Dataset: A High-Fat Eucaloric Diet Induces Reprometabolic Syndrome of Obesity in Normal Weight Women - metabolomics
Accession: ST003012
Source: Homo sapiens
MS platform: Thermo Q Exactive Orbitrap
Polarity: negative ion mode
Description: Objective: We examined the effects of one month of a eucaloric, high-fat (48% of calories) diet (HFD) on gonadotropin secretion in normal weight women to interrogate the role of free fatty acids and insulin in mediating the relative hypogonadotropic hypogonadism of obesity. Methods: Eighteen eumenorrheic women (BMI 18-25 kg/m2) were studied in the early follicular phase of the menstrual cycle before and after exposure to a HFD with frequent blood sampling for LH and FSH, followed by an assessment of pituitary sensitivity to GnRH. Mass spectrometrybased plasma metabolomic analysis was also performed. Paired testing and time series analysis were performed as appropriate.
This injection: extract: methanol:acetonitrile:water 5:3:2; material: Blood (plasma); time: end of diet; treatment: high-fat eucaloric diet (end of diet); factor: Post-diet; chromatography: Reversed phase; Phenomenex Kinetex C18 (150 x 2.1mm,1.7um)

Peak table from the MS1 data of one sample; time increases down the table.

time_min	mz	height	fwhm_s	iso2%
3.34	180.041	7.5e4	6	-
3.34	107.031	7.3e4	10	-
3.34	140.009	7.2e4	3	-
3.34	254.080	7.0e4	3	-
3.34	157.122	6.7e4	8	-
3.34	236.069	6.0e4	5	-
3.34	91.012	5.8e4	4	-
3.34	175.073	5.7e4	3	-
3.34	298.157	7.3e4	5	-
3.35	76.986	9.0e4	5	-
3.35	83.000	7.7e4	9	-
3.35	293.180	6.1e4	3	-
3.36	72.992	1.8e5	35	-
3.36	108.046	1.5e5	27	-
3.36	106.028	1.3e5	6	-
3.36	192.088	9.4e4	18	-
3.36	92.013	8.5e4	11	-
3.36	245.116	8.0e4	19	-
3.36	273.111	6.8e4	4	-
3.36	116.961	6.4e4	9	-
3.36	289.096	6.1e4	3	-
3.36	163.098	5.8e4	8	-
3.37	176.065	6.4e4	7	-
3.38	106.010	1.1e5	21	-
3.38	106.051	6.8e4	3	-
3.38	309.122	8.1e4	9	-
3.38	318.122	7.8e4	4	-
3.38	147.075	7.3e4	15	-
3.38	211.081	7.3e4	14	-
3.38	344.138	6.8e4	6	-
3.38	238.110	6.4e4	8	-
3.38	220.084	5.7e4	7	-
3.39	140.009	5.5e4	3	-
3.40	593.479	2.3e5	6	-
3.40	778.561	7.2e4	8	-
3.40	185.027	6.8e4	4	-
3.40	242.079	6.7e4	3	-
3.40	346.154	5.5e4	3	-
3.40	612.331	5.1e4	3	-
3.40	133.059	2.7e5	40	-
3.40	108.032	1.8e5	34	-
3.40	139.050	1.7e5	47	-
3.40	206.068	1.1e5	37	-
3.40	246.100	1.1e5	38	-
3.40	137.054	1.0e5	40	-
3.40	91.012	9.9e4	5	-
3.40	147.055	8.9e4	31	-
3.40	259.095	8.7e4	13	-
3.40	890.593	7.7e4	3	-
3.40	150.049	5.2e4	2	-
3.41	201.089	4.7e5	39	-
3.41	116.924	2.3e5	2	-
3.41	866.585	6.4e4	3	-
3.41	115.075	5.8e4	3	-
3.43	240.108	6.0e4	4	-
3.45	264.100	3.6e5	25	-
3.45	307.143	1.1e5	29	-
3.45	238.093	9.9e4	14	-
3.45	187.037	8.4e4	5	-
3.45	306.122	7.4e4	12	-
3.45	189.097	5.9e4	2	-
3.45	242.116	1.7e5	19	-
3.45	495.406	1.7e5	2	-
3.45	205.966	5.7e4	2	-
3.47	757.657	1.3e5	4	-
3.47	230.068	1.1e5	39	-
3.47	106.051	1.0e5	6	-
3.47	206.076	9.2e4	28	-
3.47	185.070	8.9e4	32	-
3.47	701.537	7.6e4	8	-
3.47	140.985	6.4e4	4	-
3.48	568.539	2.2e5	3	-
3.48	445.372	9.6e4	3	-
3.48	70.816	9.3e4	2	-
3.48	238.110	8.6e4	6	-
3.48	381.313	8.4e4	2	-
3.48	160.087	7.1e4	12	-
3.48	221.104	4.9e4	2	-
3.48	120.043	1.4e5	38	-
3.48	402.313	8.4e4	2	-
3.49	148.025	1.2e5	7	-
3.49	254.080	6.7e4	4	-
3.49	343.286	7.1e4	2	-
3.50	351.252	2.2e5	3	-
3.50	190.109	8.5e4	12	-
3.50	106.047	6.8e4	1	-
3.50	323.138	5.5e4	2	-
3.50	84.008	3.0e5	56	-
3.50	263.105	1.2e5	8	-
3.50	277.096	1.1e5	18	-
3.50	292.132	1.1e5	18	-
3.50	140.009	9.6e4	4	-
3.50	160.014	9.5e4	2	-
3.50	153.030	7.0e4	4	-
3.51	134.054	3.4e5	38	-
3.51	67.029	3.1e5	39	-
3.51	85.003	2.7e5	12	-
3.51	278.116	2.6e5	20	-
3.51	167.020	2.2e5	3	-
3.51	179.057	2.0e5	39	-
